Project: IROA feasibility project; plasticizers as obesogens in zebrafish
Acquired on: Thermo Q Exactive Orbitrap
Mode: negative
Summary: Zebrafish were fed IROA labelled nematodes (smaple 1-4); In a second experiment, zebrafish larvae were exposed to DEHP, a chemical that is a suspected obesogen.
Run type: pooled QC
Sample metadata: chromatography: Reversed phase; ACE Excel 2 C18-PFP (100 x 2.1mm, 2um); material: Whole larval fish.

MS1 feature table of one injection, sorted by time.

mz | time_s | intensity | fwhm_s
414.804 | 42 | 2.3e5 | 1
254.905 | 42 | 2.2e5 | 1
364.879 | 42 | 2.1e5 | 1
486.739 | 42 | 1.9e5 | 1
470.765 | 42 | 1.5e5 | 1
358.843 | 42 | 1.5e5 | 1
498.767 | 42 | 1.5e5 | 1
380.850 | 42 | 1.3e5 | 1
544.697 | 42 | 1.3e5 | 1
588.677 | 42 | 1.3e5 | 1
446.754 | 42 | 1.3e5 | 1
146.907 | 42 | 1.3e5 | 1
474.760 | 42 | 1.3e5 | 1
308.916 | 42 | 1.2e5 | 1
616.678 | 42 | 1.2e5 | 1
562.668 | 42 | 1.1e5 | 1
480.794 | 42 | 1.1e5 | 1
388.794 | 42 | 9.7e4 | 1
156.028 | 42 | 4.8e5 | 1
156.975 | 42 | 1.0e5 | 1
149.045 | 43 | 4.7e5 | 1
176.010 | 43 | 4.7e5 | 2
87.008 | 43 | 3.4e5 | 3
140.872 | 43 | 1.1e5 | 2
88.040 | 43 | 4.5e5 | 1
334.125 | 43 | 4.0e5 | 1
284.099 | 43 | 3.7e5 | 1
138.875 | 43 | 3.4e5 | 2
136.877 | 43 | 3.1e5 | 2
74.024 | 43 | 2.9e5 | 1
558.592 | 43 | 2.6e5 | 1
538.576 | 43 | 1.6e5 | 3
390.710 | 43 | 1.2e5 | 1
155.059 | 43 | 1.2e5 | 1
388.712 | 43 | 4.1e5 | 1
214.019 | 43 | 3.0e5 | 2
284.845 | 43 | 2.1e5 | 1
190.038 | 43 | 1.1e5 | 1
300.819 | 43 | 1.0e5 | 1
327.939 | 43 | 8.3e4 | 1
119.947 | 43 | 3.7e5 | 1
436.850 | 43 | 3.6e5 | 1
355.841 | 43 | 3.2e5 | 1
160.842 | 43 | 3.1e5 | 4
510.786 | 43 | 2.7e5 | 1
415.798 | 43 | 2.4e5 | 1
438.849 | 43 | 2.3e5 | 1
454.823 | 43 | 2.2e5 | 1
450.830 | 43 | 2.1e5 | 1
512.784 | 43 | 2.1e5 | 1
452.825 | 43 | 2.1e5 | 1
371.815 | 43 | 2.1e5 | 1
359.835 | 43 | 2.1e5 | 1
494.813 | 43 | 2.0e5 | 1
496.807 | 43 | 2.0e5 | 1
431.772 | 43 | 2.0e5 | 1
178.006 | 43 | 1.8e5 | 2
269.980 | 43 | 1.7e5 | 1
286.843 | 43 | 1.7e5 | 2
570.740 | 43 | 1.7e5 | 1
189.004 | 43 | 1.6e5 | 3
413.799 | 43 | 1.6e5 | 1
568.742 | 43 | 1.5e5 | 1
211.002 | 43 | 1.2e5 | 1
492.814 | 43 | 1.1e5 | 1
206.903 | 43 | 1.0e5 | 2
332.947 | 43 | 1.0e5 | 1
338.905 | 43 | 1.0e5 | 1
473.755 | 43 | 9.9e4 | 1
271.977 | 43 | 9.7e4 | 1
241.921 | 43 | 4.8e5 | 1
299.879 | 43 | 4.7e5 | 1
297.884 | 43 | 4.6e5 | 1
357.839 | 43 | 4.2e5 | 1
148.944 | 43 | 3.3e5 | 5
336.909 | 43 | 2.6e5 | 1
378.894 | 43 | 2.5e5 | 1
373.812 | 43 | 2.5e5 | 1
276.953 | 43 | 2.5e5 | 2
376.895 | 43 | 2.3e5 | 1
322.932 | 43 | 2.3e5 | 1
334.911 | 43 | 2.3e5 | 2
264.973 | 43 | 1.9e5 | 1
315.854 | 43 | 1.9e5 | 2
348.922 | 43 | 1.8e5 | 1
313.857 | 43 | 1.8e5 | 1
218.994 | 43 | 1.8e5 | 1
301.876 | 43 | 1.6e5 | 1
375.809 | 43 | 1.5e5 | 1
217.365 | 43 | 1.5e5 | 2
204.905 | 43 | 1.4e5 | 1
243.919 | 43 | 1.3e5 | 1
338.963 | 43 | 1.2e5 | 1
189.988 | 43 | 1.1e5 | 2
157.014 | 43 | 1.1e5 | 2
392.870 | 43 | 1.1e5 | 1
554.766 | 43 | 1.0e5 | 1
197.939 | 43 | 3.7e5 | 2
271.004 | 43 | 2.8e5 | 1
278.950 | 43 | 2.2e5 | 2
146.059 | 43 | 2.2e5 | 1
209.081 | 43 | 2.0e5 | 1
216.693 | 43 | 1.9e5 | 1
350.015 | 43 | 1.5e5 | 1
296.038 | 43 | 1.5e5 | 2
292.059 | 43 | 1.4e5 | 1
394.866 | 43 | 1.3e5 | 2
328.964 | 43 | 1.3e5 | 1
74.961 | 43 | 1.2e5 | 1
380.889 | 43 | 1.2e5 | 1
255.898 | 43 | 1.0e5 | 1
197.022 | 44 | 4.8e5 | 3
214.708 | 44 | 4.2e5 | 1
173.105 | 44 | 2.5e5 | 1
115.004 | 44 | 2.3e5 | 2
283.001 | 44 | 2.2e5 | 1
155.012 | 44 | 2.1e5 | 1
173.009 | 44 | 1.7e5 | 2
288.966 | 44 | 1.2e5 | 1
183.007 | 44 | 1.1e5 | 2
253.009 | 44 | 6.2e4 | 2
103.003 | 44 | 3.6e5 | 2
304.071 | 44 | 3.2e5 | 2
176.033 | 44 | 3.1e5 | 2
150.023 | 44 | 2.8e5 | 2
365.090 | 44 | 2.7e5 | 1
231.027 | 44 | 2.3e5 | 2
229.012 | 44 | 2.2e5 | 2
235.985 | 44 | 1.8e5 | 1
79.957 | 44 | 1.7e5 | 2
199.937 | 44 | 1.6e5 | 2
141.019 | 44 | 1.3e5 | 1
160.038 | 44 | 1.1e5 | 2
275.054 | 44 | 7.2e4 | 2
154.918 | 44 | 7.1e4 | 2
237.026 | 44 | 6.4e4 | 1
267.036 | 44 | 2.6e5 | 2
154.928 | 44 | 2.1e5 | 2
147.030 | 44 | 1.8e5 | 2
140.986 | 44 | 1.5e5 | 2
162.041 | 44 | 1.5e5 | 1
239.042 | 44 | 1.3e5 | 2
339.110 | 44 | 1.3e5 | 2
409.080 | 44 | 6.7e4 | 1
161.057 | 44 | 6.2e4 | 2
197.808 | 44 | 4.2e5 | 2
122.975 | 44 | 3.3e5 | 2
177.034 | 44 | 2.7e5 | 2
154.898 | 44 | 1.8e5 | 4
167.997 | 44 | 1.5e5 | 2
199.019 | 44 | 1.5e5 | 2
191.020 | 44 | 4.2e5 | 4
411.094 | 44 | 3.5e5 | 2
195.811 | 44 | 3.3e5 | 2
96.960 | 44 | 2.3e5 | 4
352.093 | 44 | 2.2e5 | 2
199.805 | 44 | 2.1e5 | 2
410.100 | 44 | 1.1e5 | 1
250.093 | 44 | 1.1e5 | 3
249.042 | 45 | 2.6e5 | 2
96.969 | 45 | 2.5e5 | 3
205.052 | 45 | 2.2e5 | 2
195.992 | 45 | 2.1e5 | 2
189.035 | 45 | 1.6e5 | 2
547.171 | 45 | 1.5e5 | 1
251.041 | 45 | 1.3e5 | 1
152.996 | 45 | 1.1e5 | 2
187.038 | 45 | 4.7e5 | 2
275.021 | 45 | 3.9e5 | 2
555.155 | 45 | 3.3e5 | 1
457.101 | 45 | 3.1e5 | 1
166.044 | 45 | 2.5e5 | 3
103.003 | 45 | 2.5e5 | 2
383.100 | 45 | 2.4e5 | 2
75.008 | 45 | 2.2e5 | 2
196.054 | 45 | 1.6e5 | 3
381.111 | 45 | 1.6e5 | 1
274.025 | 45 | 1.5e5 | 1
465.086 | 45 | 1.5e5 | 1
209.030 | 45 | 1.4e5 | 2
554.158 | 45 | 1.4e5 | 1
379.069 | 45 | 1.3e5 | 2
156.895 | 45 | 1.2e5 | 3
381.084 | 45 | 1.1e5 | 2
248.046 | 45 | 9.5e4 | 1
294.051 | 45 | 4.7e5 | 2
288.053 | 45 | 2.9e5 | 2
176.005 | 45 | 2.8e5 | 1
240.033 | 45 | 1.9e5 | 1
321.044 | 45 | 1.9e5 | 1
146.867 | 45 | 1.5e5 | 2
285.941 | 45 | 1.3e5 | 2
321.063 | 45 | 9.5e4 | 2
313.042 | 45 | 6.6e4 | 2
206.001 | 45 | 4.7e5 | 3
245.043 | 45 | 4.1e5 | 3
309.099 | 45 | 3.3e5 | 1
352.027 | 45 | 3.2e5 | 2
335.022 | 45 | 2.1e5 | 3
227.984 | 45 | 2.0e5 | 2
